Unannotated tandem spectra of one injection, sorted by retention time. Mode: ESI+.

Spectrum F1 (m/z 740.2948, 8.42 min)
|m/z|relative abundance|
|---:|---:|
|229.1547|999|
|268.0309|850|
|740.2985|717|
|217.1337|219|
|70.0650|169|
|205.0445|167|
|234.0425|157|
|230.1576|121|
|245.1282|87|
|270.0269|72|
|376.2260|68|
|473.2775|40|
|269.0323|39|
|219.0180|37|

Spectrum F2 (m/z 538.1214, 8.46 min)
|m/z|relative abundance|
|---:|---:|
|538.1201|999|
|491.1112|209|
|473.1031|178|
|444.1031|144|
|520.1099|85|

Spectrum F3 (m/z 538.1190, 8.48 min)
|m/z|relative abundance|
|---:|---:|
|538.1200|999|
|491.1119|181|
|473.1020|150|
|520.1105|131|
|444.1035|122|
|502.1021|41|

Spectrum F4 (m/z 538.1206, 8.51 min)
|m/z|relative abundance|
|---:|---:|
|538.1215|999|
|491.1127|180|
|473.1030|169|
|520.1108|141|
|444.1048|83|

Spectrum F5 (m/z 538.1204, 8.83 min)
|m/z|relative abundance|
|---:|---:|
|538.1202|999|
|491.1131|217|
|445.1227|205|
|444.1128|164|
|458.1328|128|
|473.1125|94|
|446.1324|90|
|428.1237|70|
|440.1227|57|
|399.1271|56|
|411.1264|46|
|70.0639|37|

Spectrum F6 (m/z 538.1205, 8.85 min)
|m/z|relative abundance|
|---:|---:|
|538.1211|999|
|444.1144|215|
|491.1147|203|
|445.1249|196|
|446.1312|122|
|458.1350|115|
|428.1223|107|
|473.1132|104|
|440.1226|61|
|427.1161|57|
|476.0909|47|
|411.1220|43|
|155.1186|40|
|458.0813|39|
|399.1244|35|
|86.0961|29|

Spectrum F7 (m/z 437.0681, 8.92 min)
|m/z|relative abundance|
|---:|---:|
|343.0647|999|
|437.0685|671|
|419.0584|529|
|314.0661|321|
|342.0585|175|
|339.0822|170|
|344.0701|121|
|328.0400|100|
|313.0573|87|
|390.0598|86|
|281.0880|75|
|297.0767|75|
|310.0840|66|
|345.0626|64|
|287.0526|53|
|324.0447|44|

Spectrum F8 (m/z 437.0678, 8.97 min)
|m/z|relative abundance|
|---:|---:|
|343.0649|999|
|437.0686|840|
|419.0583|659|
|314.0662|320|
|342.0584|173|
|344.0707|140|
|339.0826|135|
|390.0593|110|
|328.0414|85|
|313.0589|78|
|281.0863|75|
|310.0843|68|
|287.0510|57|
|345.0625|55|
|421.0547|52|
|315.0728|52|
|420.0598|50|
|324.0472|47|
|297.0763|45|
|357.0383|41|

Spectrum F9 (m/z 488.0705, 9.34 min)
|m/z|relative abundance|
|---:|---:|
|440.0678|999|
|378.0367|936|
|222.0423|743|
|393.0604|303|
|422.0582|282|
|346.0647|253|
|349.0404|164|
|188.0553|124|
|288.0667|98|
|380.0337|86|
|174.0397|85|
|442.0649|84|
|345.0587|82|
|194.0193|77|
|364.0609|73|
|220.0290|69|
|130.0676|68|
|277.0491|55|
|145.0408|54|
|178.0689|51|

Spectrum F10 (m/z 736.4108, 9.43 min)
|m/z|relative abundance|
|---:|---:|
|268.1297|999|
|736.4127|785|
|216.1346|632|
|199.1078|538|
|269.1317|154|
|337.1506|147|
|197.0928|114|
|139.0503|112|
|141.0660|93|
|198.1239|90|
|128.0707|85|
|217.1371|80|
|182.0813|72|
|285.1582|58|
|320.1261|57|
|250.1194|56|
|170.0813|55|
|82.0649|53|
|200.1076|52|
|239.1044|46|
|70.0276|45|
|224.1397|40|
|127.0861|38|
|266.1176|32|
|153.1020|31|

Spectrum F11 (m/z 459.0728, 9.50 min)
|m/z|relative abundance|
|---:|---:|
|393.0592|999|
|380.0553|332|
|411.0705|307|
|332.0550|144|
|378.0369|125|
|349.0385|104|
|320.0481|100|
|288.0702|96|
|346.0654|80|
|351.0566|80|
|345.0573|77|
|392.0566|72|
|174.0398|72|
|318.0748|70|
|222.0437|69|
|331.0402|67|
|319.0491|64|
|363.0638|62|
|303.0540|61|
|395.0546|60|
|318.0371|59|
|190.0352|53|

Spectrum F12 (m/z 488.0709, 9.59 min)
|m/z|relative abundance|
|---:|---:|
|378.0361|999|
|440.0675|939|
|393.0601|364|
|346.0637|347|
|222.0434|282|
|422.0574|174|
|288.0681|166|
|380.0320|96|
|349.0443|73|
|188.0541|70|
|441.0698|69|
|379.0401|68|
|442.0634|65|
|320.0416|65|
|364.0632|64|
|377.0330|61|
|439.0633|55|
|277.0464|54|
|411.0707|51|
|345.0586|46|
|317.0641|43|
|363.0109|34|
|145.0410|32|

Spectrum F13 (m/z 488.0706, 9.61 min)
|m/z|relative abundance|
|---:|---:|
|378.0363|999|
|440.0680|688|
|346.0642|325|
|393.0602|287|
|222.0430|217|
|288.0680|158|
|422.0569|146|
|380.0323|99|
|349.0425|73|
|188.0552|66|
|379.0385|62|
|317.0654|60|
|320.0429|55|
|442.0652|53|
|377.0334|48|
|411.0709|44|
|277.0484|40|
|441.0689|39|
|364.0612|36|
|439.0641|36|
|345.0599|32|
|348.0628|31|
|470.0617|31|

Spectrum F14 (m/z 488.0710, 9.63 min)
|m/z|relative abundance|
|---:|---:|
|378.0363|999|
|440.0681|717|
|346.0648|332|
|393.0598|299|
|222.0428|224|
|288.0678|161|
|422.0577|125|
|380.0325|92|
|349.0410|77|
|442.0650|57|
|320.0421|54|
|317.0657|53|
|188.0554|50|
|411.0709|49|
|379.0385|47|
|277.0482|47|
|377.0341|46|
|439.0647|46|
|441.0696|39|
|470.0594|34|
|364.0629|34|

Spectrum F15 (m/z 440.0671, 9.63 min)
|m/z|relative abundance|
|---:|---:|
|440.0681|999|
|378.0363|869|
|393.0602|574|
|422.0573|290|
|346.0638|282|
|288.0684|207|
|380.0333|98|
|364.0602|98|
|349.0416|96|
|345.0549|86|
|320.0393|84|
|438.0536|71|
|379.0369|66|
|268.0300|65|
|363.0139|61|
|395.0521|55|
|317.0663|50|
|277.0479|49|
|334.0150|45|
|411.0699|39|
|287.0614|39|

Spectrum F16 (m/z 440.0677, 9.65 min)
|m/z|relative abundance|
|---:|---:|
|378.0361|999|
|440.0681|782|
|393.0592|453|
|346.0640|301|
|288.0670|279|
|422.0572|187|
|320.0405|102|
|364.0609|95|
|345.0565|90|
|349.0388|89|
|380.0323|78|
|377.0324|67|
|317.0644|63|
|363.0124|60|
|277.0480|54|
|395.0568|47|
|318.0733|45|
|438.0509|44|
|379.0367|43|
|392.0561|40|
|273.0447|40|
|331.0406|36|
|411.0721|35|
|316.0586|34|
|287.0628|32|
|268.0314|31|
|305.0153|31|
|334.0166|30|

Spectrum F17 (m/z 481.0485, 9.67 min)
|m/z|relative abundance|
|---:|---:|
|371.0123|999|
|433.0445|553|
|386.0350|475|
|432.0413|441|
|339.0398|440|
|215.0197|219|
|222.0429|143|
|372.0162|121|
|373.0082|117|
|415.0327|114|
|414.0297|95|
|283.0508|85|
|281.0451|81|
|188.0549|53|

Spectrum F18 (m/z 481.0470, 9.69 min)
|m/z|relative abundance|
|---:|---:|
|371.0125|999|
|433.0446|569|
|432.0402|439|
|386.0363|355|
|339.0405|345|
|222.0421|184|
|215.0192|159|
|373.0092|124|
|372.0135|122|
|281.0417|120|
|414.0299|104|
|434.0431|103|
|415.0345|101|
|388.0316|76|
|283.0493|66|
|340.0459|55|
|387.0383|55|
|270.0247|40|

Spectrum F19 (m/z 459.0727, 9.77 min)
|m/z|relative abundance|
|---:|---:|
|380.0556|999|
|351.0580|338|
|332.0521|267|
|305.0706|178|
|393.0602|118|
|365.0321|116|
|382.0503|96|
|222.0421|84|
|379.0517|74|
|411.0702|72|
|300.0822|66|
|333.0592|65|
|322.0603|55|
|381.0569|47|
|320.0513|46|
|334.0654|46|
|248.0498|44|
|274.0569|41|
|345.0567|38|
|378.0380|37|
|364.0650|36|
|288.0738|35|
|318.0375|33|

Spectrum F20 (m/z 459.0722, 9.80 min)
|m/z|relative abundance|
|---:|---:|
|380.0558|999|
|351.0576|363|
|332.0530|280|
|305.0699|166|
|365.0333|139|
|393.0590|124|
|382.0532|100|
|222.0426|91|
|379.0520|77|
|333.0596|74|
|411.0693|68|
|300.0802|67|
|248.0499|67|
|381.0568|57|
|322.0605|54|
|334.0650|48|
|320.0518|46|
|345.0558|40|
|288.0712|39|
|364.0631|33|
|353.0561|32|
|378.0372|32|

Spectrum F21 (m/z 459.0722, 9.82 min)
|m/z|relative abundance|
|---:|---:|
|380.0555|999|
|351.0576|334|
|332.0527|250|
|305.0697|161|
|393.0590|117|
|365.0322|116|
|222.0425|84|
|382.0535|83|
|333.0602|80|
|379.0506|70|
|411.0705|62|
|248.0500|60|
|381.0570|58|
|322.0601|57|
|300.0804|55|
|320.0510|40|
|345.0570|38|
|334.0666|36|
|364.0639|33|
|288.0714|31|
|336.0348|30|

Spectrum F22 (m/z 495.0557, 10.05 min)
|m/z|relative abundance|
|---:|---:|
|495.0554|999|
|447.0523|296|
|448.0478|273|
|435.0384|171|
|493.2576|111|
|477.0478|68|
|449.0529|55|
|429.0434|50|
|400.0490|46|
|433.0217|42|

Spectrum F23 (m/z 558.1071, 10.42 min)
|m/z|relative abundance|
|---:|---:|
|337.0742|999|
|262.0700|206|
|512.1035|181|
|233.0720|172|
|221.0347|105|
|338.0761|96|
|260.0727|94|
|291.0698|84|
|206.0111|70|
|436.1128|66|
|339.0702|55|

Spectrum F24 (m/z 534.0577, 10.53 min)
|m/z|relative abundance|
|---:|---:|
|268.0300|999|
|205.0440|253|
|234.0424|206|
|486.0544|121|
|219.0192|114|
|424.0239|106|
|253.0069|106|
|270.0270|82|
|269.0316|54|
|439.0471|34|
|221.0340|34|
|468.0425|32|

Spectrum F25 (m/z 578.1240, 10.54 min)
|m/z|relative abundance|
|---:|---:|
|268.0302|999|
|194.0443|289|
|205.0444|256|
|234.0426|229|
|219.0201|130|
|253.0065|100|
|176.0344|72|
|270.0262|64|
|269.0321|50|
|220.0274|45|
|221.0343|35|

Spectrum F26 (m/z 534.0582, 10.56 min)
|m/z|relative abundance|
|---:|---:|
|268.0306|999|
|205.0449|258|
|234.0427|207|
|219.0203|115|
|486.0561|100|
|253.0076|88|
|424.0249|84|
|270.0268|65|
|269.0315|56|
|221.0346|40|
|468.0464|37|
|439.0488|37|
|220.0268|32|

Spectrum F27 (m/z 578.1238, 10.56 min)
|m/z|relative abundance|
|---:|---:|
|268.0306|999|
|194.0444|337|
|205.0446|303|
|234.0429|236|
|219.0196|127|
|253.0079|90|
|270.0273|64|
|176.0358|58|
|220.0268|39|
|269.0331|34|
|221.0346|34|

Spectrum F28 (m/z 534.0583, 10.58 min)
|m/z|relative abundance|
|---:|---:|
|268.0308|999|
|205.0448|286|
|234.0436|215|
|219.0197|110|
|486.0572|99|
|253.0077|91|
|424.0251|86|
|270.0272|67|
|269.0332|58|
|220.0277|41|
|439.0483|38|
|221.0349|34|
|392.0529|34|
|267.0296|31|

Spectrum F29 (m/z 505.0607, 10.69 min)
|m/z|relative abundance|
|---:|---:|
|268.0303|999|
|205.0441|398|
|234.0424|248|
|439.0459|240|
|219.0190|197|
|426.0427|194|
|457.0574|150|
|253.0065|147|
|425.0315|142|
|395.9968|115|
|411.0201|97|
|270.0250|94|
|487.0503|92|
|312.0468|75|
|409.0545|69|
|424.0249|54|
|220.0261|52|
|378.0395|51|
|409.0000|50|
|412.0277|49|
|294.0363|48|
|269.0319|46|
|221.0362|44|
|280.0223|43|
|391.0437|40|
|397.0458|39|
|233.0308|39|
|176.0462|39|
|377.0294|38|
|428.0423|37|
|410.0106|33|
|427.0382|32|
|348.0304|30|

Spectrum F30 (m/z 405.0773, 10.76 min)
|m/z|relative abundance|
|---:|---:|
|268.0303|999|
|205.0443|372|
|234.0425|238|
|219.0190|224|
|253.0069|152|
|270.0255|81|
|269.0347|55|
|220.0261|53|
|176.0468|41|
|221.0347|39|
|267.0285|33|

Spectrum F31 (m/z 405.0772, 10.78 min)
|m/z|relative abundance|
|---:|---:|
|268.0308|999|
|205.0447|401|
|234.0429|236|
|219.0197|234|
|253.0078|143|
|270.0266|82|
|220.0271|60|
|269.0334|54|
|176.0463|48|
|221.0340|33|
|128.0427|31|
|267.0269|31|

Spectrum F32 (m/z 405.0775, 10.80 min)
|m/z|relative abundance|
|---:|---:|
|268.0305|999|
|205.0447|340|
|234.0432|244|
|219.0192|223|
|253.0069|152|
|270.0266|93|
|269.0321|52|
|176.0459|50|
|220.0269|47|
|221.0345|41|

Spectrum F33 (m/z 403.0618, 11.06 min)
|m/z|relative abundance|
|---:|---:|
|237.0161|999|
|208.0185|278|
|266.0141|119|
|221.9931|112|
|239.0113|77|
|175.0379|70|
|206.9696|65|
|160.0145|62|
|250.9917|60|
|238.0169|45|
|356.0677|40|
|189.0127|40|
|161.0216|32|

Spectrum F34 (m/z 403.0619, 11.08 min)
|m/z|relative abundance|
|---:|---:|
|237.0164|999|
|208.0183|288|
|266.0149|122|
|221.9933|106|
|206.9701|81|
|175.0382|81|
|239.0124|71|
|250.9910|60|
|238.0182|53|
|160.0154|51|
|189.0134|35|

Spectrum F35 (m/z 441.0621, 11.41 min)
|m/z|relative abundance|
|---:|---:|
|393.0594|999|
|345.0562|472|
|364.0209|413|
|426.0404|396|
|332.0489|385|
|441.0634|355|
|363.0135|344|
|346.0644|258|
|331.0411|247|
|394.0662|245|
|379.0435|141|
|233.0300|137|
|378.0362|134|
|315.0094|133|
|316.0586|131|
|302.0430|130|
|300.0769|117|
|347.0700|116|
|395.0585|109|
|317.0239|106|
|334.0150|93|
|299.0697|86|
|411.0193|84|
|301.0345|82|
|350.0447|81|
|313.0836|75|
|360.0805|74|
|219.0184|73|
|232.0246|72|
|348.9974|67|
|349.0377|65|
|365.0131|64|
|298.0598|63|
|317.0656|62|
|216.9996|62|
|316.0172|59|

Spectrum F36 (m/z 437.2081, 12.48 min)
|m/z|relative abundance|
|---:|---:|
|437.2072|999|
|307.1374|661|
|297.0641|357|
|195.0119|275|
|261.0427|254|
|279.0531|239|
|204.0174|224|
|279.1062|190|
|298.1309|184|
|222.9906|166|
|235.0650|154|
|204.9807|119|
|253.0727|118|
|149.0228|103|
|217.0534|97|
|251.0746|95|
|315.0743|92|
|271.0847|92|
|353.1253|92|
|241.0007|85|
|177.0011|74|
|186.0065|64|
|270.1017|61|
|265.0747|60|
|316.1425|57|
|131.0367|54|
|160.9885|43|

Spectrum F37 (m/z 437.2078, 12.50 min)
|m/z|relative abundance|
|---:|---:|
|437.2070|999|
|307.1377|601|
|297.0649|393|
|195.0124|251|
|261.0434|245|
|279.0532|239|
|298.1315|222|
|204.0176|213|
|279.1062|201|
|204.9803|162|
|222.9908|156|
|253.0754|135|
|315.0741|121|
|235.0645|120|
|241.0027|111|
|271.0851|108|
|149.0233|102|
|353.1284|101|
|217.0515|95|
|177.0018|89|
|186.0069|85|
|308.1412|83|
|316.1435|82|
|265.0734|70|
|251.0755|60|
|270.1017|58|
|280.0557|51|
|298.0654|44|
|167.9962|41|
|242.0684|41|
|160.9896|39|
|131.0363|36|
|223.0427|31|

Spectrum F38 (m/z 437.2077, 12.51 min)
|m/z|relative abundance|
|---:|---:|
|437.2084|999|
|307.1382|672|
|297.0649|511|
|279.0540|412|
|195.0127|409|
|261.0435|359|
|222.9916|250|
|204.0177|246|
|298.1328|237|
|279.1062|224|
|235.0636|215|
|204.9809|211|
|217.0537|179|
|186.0065|176|
|253.0752|175|
|241.0031|166|
|149.0237|137|
|251.0750|125|
|177.0015|123|
|271.0857|121|
|353.1270|119|
|315.0744|106|
|265.0750|100|
|409.1857|91|
|335.1170|82|
|167.9973|81|
|316.1437|76|
|160.9904|63|
|270.1023|62|
|280.0586|60|
|283.0877|57|
|131.0377|55|
|262.0456|52|
|113.0267|48|
|247.0653|47|
|298.0687|42|

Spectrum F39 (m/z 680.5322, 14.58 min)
|m/z|relative abundance|
|---:|---:|
|353.2654|999|
|350.2575|500|
|515.3947|252|
|350.7590|204|
|354.2688|179|
|515.8965|165|
|231.1428|87|
|516.3987|54|
|351.2599|47|

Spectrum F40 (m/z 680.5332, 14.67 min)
|m/z|relative abundance|
|---:|---:|
|353.2658|999|
|350.2579|511|
|515.3953|246|
|350.7596|195|
|354.2694|191|
|515.8970|155|
|231.1427|96|
|516.3976|48|
|351.2606|38|

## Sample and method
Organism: Burkholderia cenocepacia
Instrument: impact II
Run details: medium: M9 minimal medium; genotype: wild type; method: positive mode, impact II; strain: J2315; extract: C18 SPE
Title: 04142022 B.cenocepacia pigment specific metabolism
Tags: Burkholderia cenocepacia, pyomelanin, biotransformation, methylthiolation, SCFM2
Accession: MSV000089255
